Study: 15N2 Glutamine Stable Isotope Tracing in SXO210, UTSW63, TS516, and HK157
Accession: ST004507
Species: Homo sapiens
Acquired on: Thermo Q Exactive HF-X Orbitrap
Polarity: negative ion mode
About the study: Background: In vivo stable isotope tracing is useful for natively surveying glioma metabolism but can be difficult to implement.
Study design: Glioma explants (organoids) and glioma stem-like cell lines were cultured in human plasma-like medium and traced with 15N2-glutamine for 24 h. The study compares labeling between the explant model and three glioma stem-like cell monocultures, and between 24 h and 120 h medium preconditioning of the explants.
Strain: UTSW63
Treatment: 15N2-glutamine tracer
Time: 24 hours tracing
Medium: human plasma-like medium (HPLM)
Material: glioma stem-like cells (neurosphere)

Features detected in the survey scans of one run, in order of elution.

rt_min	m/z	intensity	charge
1.12	139.999	4.1e5	-
1.12	291.200	3.9e5	-
1.12	702.507	3.8e5	1
1.12	844.607	3.5e5	1
1.12	816.576	3.2e5	1
1.12	812.545	3.0e5	1
1.12	840.576	3.0e5	1
1.12	835.534	3.0e5	1
1.12	750.545	2.9e5	1
1.12	744.555	2.8e5	1
1.12	768.555	2.7e5	1
1.12	724.529	2.6e5	1
1.12	700.528	2.5e5	1
1.12	291.163	2.1e5	-
1.12	728.560	2.1e5	1
1.12	748.529	2.0e5	1
1.12	305.215	1.9e5	-
1.12	145.999	1.8e5	-
1.12	722.513	1.7e5	1
1.12	714.508	1.7e5	1
1.12	269.131	1.7e5	-
1.12	846.624	1.7e5	1
1.12	309.174	1.6e5	-
1.12	209.085	1.6e5	-
1.12	733.502	1.4e5	1
1.12	309.153	1.4e5	-
1.12	435.957	1.3e5	-
1.12	295.137	1.3e5	-
1.12	810.529	1.3e5	-
1.12	764.545	1.2e5	-
1.12	764.523	1.2e5	1
1.12	688.492	1.1e5	-
1.12	833.518	1.1e5	-
1.12	915.596	1.0e5	1
1.12	913.581	8.9e4	-
1.12	353.200	8.1e4	-
1.12	307.195	7.6e4	-
1.12	112.051	7.6e4	-
1.12	215.013	7.2e4	-
1.12	211.134	7.1e4	-
1.12	80.965	6.9e4	-
1.12	186.077	6.8e4	-
1.12	317.250	6.6e4	-
1.12	233.154	6.6e4	-
1.12	802.597	6.2e4	-
1.12	157.050	6.0e4	-
1.12	799.549	5.2e4	-
1.12	88.048	4.9e4	-
1.12	776.560	4.3e4	-
1.14	863.566	4.0e5	1
1.14	742.539	4.0e5	1
1.14	861.550	4.0e5	1
1.14	236.096	3.2e5	-
1.14	293.179	3.0e5	-
1.14	307.264	2.7e5	-
1.14	766.539	2.6e5	1
1.14	303.232	2.6e5	1
1.14	786.529	2.3e5	1
1.14	814.561	2.2e5	1
1.14	726.544	2.0e5	1
1.14	760.513	1.9e5	1
1.14	838.560	1.8e5	1
1.14	265.156	1.8e5	-
1.14	299.201	1.7e5	-
1.14	269.212	1.7e5	-
1.14	224.846	1.6e5	-
1.14	804.612	1.4e5	1
1.14	321.174	1.3e5	-
1.14	279.163	1.3e5	-
1.14	323.168	1.2e5	-
1.14	698.512	1.1e5	-
1.14	883.534	1.1e5	-
1.14	911.565	9.8e4	-
1.14	820.571	9.8e4	-
1.14	780.591	9.1e4	1
1.14	101.058	8.3e4	-
1.14	127.003	8.2e4	-
1.14	796.586	7.8e4	-
1.14	333.280	7.8e4	-
1.14	509.288	6.8e4	-
1.14	870.622	6.5e4	-
1.14	385.111	4.1e4	-
1.16	194.010	6.3e5	-
1.16	255.158	3.4e5	-
1.16	283.255	2.7e5	-
1.16	255.310	2.7e5	1
1.16	165.040	2.1e5	-
1.16	283.177	1.9e5	-
1.16	251.201	1.7e5	-
1.16	276.069	1.3e5	-
1.16	213.186	1.3e5	-
1.16	299.259	9.8e4	-
1.16	301.217	9.5e4	-
1.16	351.038	8.6e4	-
1.16	167.009	7.8e4	-
1.16	129.030	7.6e4	-
1.16	794.570	7.1e4	-
1.16	163.076	6.5e4	-
1.16	145.050	6.5e4	-
1.16	258.179	4.8e4	-
1.18	96.960	2.8e5	-
1.18	778.575	7.2e4	-
1.18	127.076	6.1e4	-
1.20	87.009	3.0e5	-
1.22	255.242	1.3e5	-
1.22	137.035	5.5e4	-
1.22	301.071	5.2e4	-
1.22	149.009	4.8e4	-
1.24	271.228	1.2e5	-
1.24	251.141	9.0e4	-
1.24	185.014	6.7e4	-
1.24	269.139	6.4e4	-
1.24	155.071	6.2e4	-
1.24	156.007	6.1e4	-
1.24	74.025	5.9e4	-
1.24	99.045	5.7e4	-
1.24	71.014	5.6e4	-
1.24	208.055	5.3e4	-
1.26	257.175	2.9e5	-
1.26	98.025	2.5e5	-
1.26	283.354	1.4e5	-
1.26	145.015	9.6e4	-
1.26	162.982	8.7e4	-
1.26	94.982	8.4e4	-
1.26	86.025	8.3e4	-
1.26	113.061	5.5e4	-
1.26	141.092	3.8e4	-
1.28	245.935	3.2e5	-
1.28	185.154	1.9e5	-
1.28	87.020	1.2e5	-
1.28	213.149	5.6e4	-
1.28	821.573	5.4e4	-
1.28	117.055	4.9e4	-
1.28	765.547	4.8e4	-
1.28	166.051	3.5e4	-
1.30	171.139	5.3e5	1
1.30	165.979	2.0e5	-
1.30	73.018	7.5e4	-
1.30	160.512	7.2e4	-
1.30	348.275	7.1e4	-
1.30	99.020	5.3e4	-
1.30	182.988	5.2e4	-
1.30	776.560	5.0e4	-
1.30	185.118	4.6e4	-
1.32	212.077	2.1e5	-
1.32	761.581	1.1e5	-
1.32	101.079	6.0e4	-
1.32	154.087	5.1e4	-
1.32	261.029	5.0e4	-
1.34	170.028	1.7e5	-
1.34	236.078	1.0e5	-
1.34	253.144	6.3e4	-
1.34	837.547	5.8e4	-
1.34	141.020	5.4e4	-
1.34	199.134	5.0e4	-
1.36	209.154	6.6e4	-
1.36	152.035	5.7e4	-
1.36	184.963	5.4e4	-
1.36	137.012	5.2e4	-
1.36	244.982	4.8e4	-
1.36	165.007	4.6e4	-
1.36	212.037	4.5e4	-
1.36	141.055	4.2e4	-
1.36	171.031	3.8e4	-
1.36	811.532	3.6e4	-
1.38	118.004	3.0e5	-
1.38	212.016	2.4e5	-
1.38	242.985	1.6e5	-
1.38	225.006	7.9e4	-
1.38	868.607	4.9e4	-
1.38	185.006	4.5e4	-
1.38	127.040	4.4e4	-
1.38	187.134	4.3e4	-
1.38	830.628	3.1e4	-
1.40	151.040	3.2e5	-
1.40	197.040	2.2e5	-
1.40	754.575	5.4e4	-
1.40	289.011	4.6e4	-
1.40	92.025	3.0e4	-
1.42	135.045	6.7e4	-
1.44	127.003	7.7e4	-
1.44	166.016	5.5e4	-
1.44	183.004	5.0e4	-
1.44	185.082	4.4e4	-
1.45	96.977	2.1e5	-
1.45	249.032	9.3e4	-
1.45	416.374	5.9e4	-
1.45	136.969	5.8e4	-
1.47	193.100	2.4e5	-
1.47	212.027	1.5e5	-
1.47	83.025	6.1e4	-
1.47	506.324	4.7e4	-
1.47	208.997	4.7e4	-
1.49	209.094	2.2e5	-
1.49	160.015	2.0e5	-
1.49	146.024	1.2e5	-
1.49	580.362	7.6e4	-
1.49	77.969	6.1e4	-
1.49	162.019	4.4e4	-
1.49	235.037	3.4e4	-
